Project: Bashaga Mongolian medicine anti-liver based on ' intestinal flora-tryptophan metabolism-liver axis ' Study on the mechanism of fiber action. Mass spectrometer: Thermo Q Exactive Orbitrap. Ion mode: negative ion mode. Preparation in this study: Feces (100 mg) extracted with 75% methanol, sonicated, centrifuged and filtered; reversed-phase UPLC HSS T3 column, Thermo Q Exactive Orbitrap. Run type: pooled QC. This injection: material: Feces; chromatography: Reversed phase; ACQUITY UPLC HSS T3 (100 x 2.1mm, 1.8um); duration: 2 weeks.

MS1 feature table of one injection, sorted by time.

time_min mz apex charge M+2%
3.69 321.1713 1.1e5 - -
3.69 236.0723 9.5e4 - -
3.72 515.3125 5.2e5 - -
3.72 375.2754 5.2e5 1 -
3.72 341.1970 5.2e5 1 -
3.72 513.3433 5.2e5 - -
3.72 485.2215 5.0e5 1 -
3.72 479.3017 4.5e5 1 -
3.72 391.2706 4.4e5 - -
3.72 451.2699 4.1e5 - -
3.72 355.1221 4.0e5 - -
3.72 430.2268 3.7e5 - -
3.72 537.3433 3.5e5 1 -
3.72 503.3014 3.4e5 - -
3.72 325.2021 2.5e5 - -
3.72 581.1662 2.5e5 - -
3.72 523.3269 2.1e5 - -
3.72 521.3119 1.9e5 - -
3.72 407.2072 1.6e5 - -
3.72 277.1083 1.5e5 - -
3.72 605.2984 1.5e5 - -
3.72 541.2467 1.5e5 - -
3.72 457.1901 1.5e5 - -
3.72 257.1759 1.4e5 - -
3.72 527.2682 1.0e5 - -
3.72 387.2025 9.4e4 - -
3.72 355.2493 8.5e4 - -
3.72 273.0776 8.2e4 - -
3.76 377.1244 4.5e5 - -
3.76 633.2932 3.6e5 - -
3.76 227.0921 3.5e5 - -
3.76 344.1504 2.7e5 - -
3.76 363.2388 2.4e5 - -
3.76 407.3007 2.3e5 - -
3.76 429.2520 2.2e5 - -
3.76 569.2787 2.1e5 - -
3.76 505.3179 1.8e5 - -
3.76 583.2949 1.7e5 - -
3.76 549.3072 1.5e5 - -
3.76 539.2685 1.2e5 - -
